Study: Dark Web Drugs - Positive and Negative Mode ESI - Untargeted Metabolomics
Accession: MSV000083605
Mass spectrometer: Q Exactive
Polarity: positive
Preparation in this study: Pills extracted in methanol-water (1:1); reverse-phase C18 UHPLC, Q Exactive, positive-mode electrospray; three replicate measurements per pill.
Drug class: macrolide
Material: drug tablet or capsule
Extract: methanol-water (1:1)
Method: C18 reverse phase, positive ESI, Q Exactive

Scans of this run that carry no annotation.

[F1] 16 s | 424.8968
# mz,norm. int.
90.9765,100
220.9341,62
288.9208,33

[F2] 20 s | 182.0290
# mz,norm. int.
116.9660,10
130.9818,15
144.9971,14
156.9971,5
159.0129,100

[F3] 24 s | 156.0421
# mz,norm. int.
58.9108,2
72.9373,5
73.9379,3
74.0965,15
85.9923,3
90.9476,2
96.9374,4
100.0105,2
103.0222,1
113.9636,8
114.9654,7
126.9716,2
130.0628,12
131.9741,3
132.9593,3
132.9782,9
156.0419,100

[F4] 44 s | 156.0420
# mz,norm. int.
72.9373,6
73.9377,3
74.0966,16
96.9373,2
113.9636,6
114.9480,2
114.9656,6
115.9637,2
127.8521,1
130.0627,14
131.9740,5
132.9588,2
132.9757,3
156.0419,100

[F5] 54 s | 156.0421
# mz,norm. int.
61.9580,1
72.9373,3
73.9378,3
74.0965,16
90.9474,2
96.9370,2
102.9481,2
113.9636,5
114.9657,6
130.0631,12
131.9735,2
132.9584,2
132.9774,2
156.0419,100

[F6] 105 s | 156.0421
# mz,norm. int.
56.0115,1
72.9374,5
74.0966,15
90.9476,3
113.9635,6
114.9478,2
114.9666,6
118.9437,2
130.0628,13
131.9741,3
132.9592,2
132.9765,3
134.0898,2
152.8074,2
156.0420,100

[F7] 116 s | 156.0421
# mz,norm. int.
72.9373,7
73.9377,3
74.0966,14
90.9477,2
96.9378,2
101.0311,1
111.9426,1
113.9637,6
114.9650,7
115.9644,2
129.1600,2
130.0626,11
131.9740,2
132.9750,3
156.0419,100

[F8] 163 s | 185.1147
# mz,norm. int.
84.9597,57
102.9700,12
116.0014,3
120.9654,2
120.9810,4
125.9864,2
134.0120,3
143.9966,12
162.0072,18
180.0178,2
185.1145,100

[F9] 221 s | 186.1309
# mz,norm. int.
61.0107,31
74.0964,15
75.0263,14
77.0053,8
79.0211,64
81.0000,10
84.9596,34
93.0366,68
95.0160,39
107.0519,15
116.9965,8
145.1043,17
163.1145,100
186.1299,8

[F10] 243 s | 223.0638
# mz,norm. int.
63.9691,7
84.9594,11
176.9807,15
223.0629,100

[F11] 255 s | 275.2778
# mz,norm. int.
88.0757,7
165.2078,5
210.9500,11
275.2773,100

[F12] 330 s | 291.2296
# mz,norm. int.
65.0802,6
71.0219,6
118.8471,7
212.1552,8
291.2287,100

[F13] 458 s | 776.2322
# mz,norm. int.
73.0469,34
89.0911,5
91.0573,100
149.0443,9
167.0549,35
223.0634,37
224.1122,5
225.0420,24
227.0207,6
281.0513,11
285.0093,64
297.0827,14
299.0612,84
303.0184,6
344.9771,6
355.0688,77
359.0280,54
371.1002,30
373.0808,9
429.0874,23

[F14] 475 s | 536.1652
# mz,norm. int.
73.0469,10
91.0573,21
149.0445,16
167.0552,39
221.0835,3
223.0631,4
225.0425,6
239.0950,10
281.0493,11
283.0305,4
299.0613,100
344.9756,16
359.0287,7
415.0344,10

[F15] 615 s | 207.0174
# mz,norm. int.
115.9638,100
116.9716,5
133.9743,36
156.9904,6
165.9907,8
184.0012,14

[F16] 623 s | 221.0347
# mz,norm. int.
84.9597,12
154.0286,12
156.9689,5
192.9096,3
198.0182,100
221.0344,8
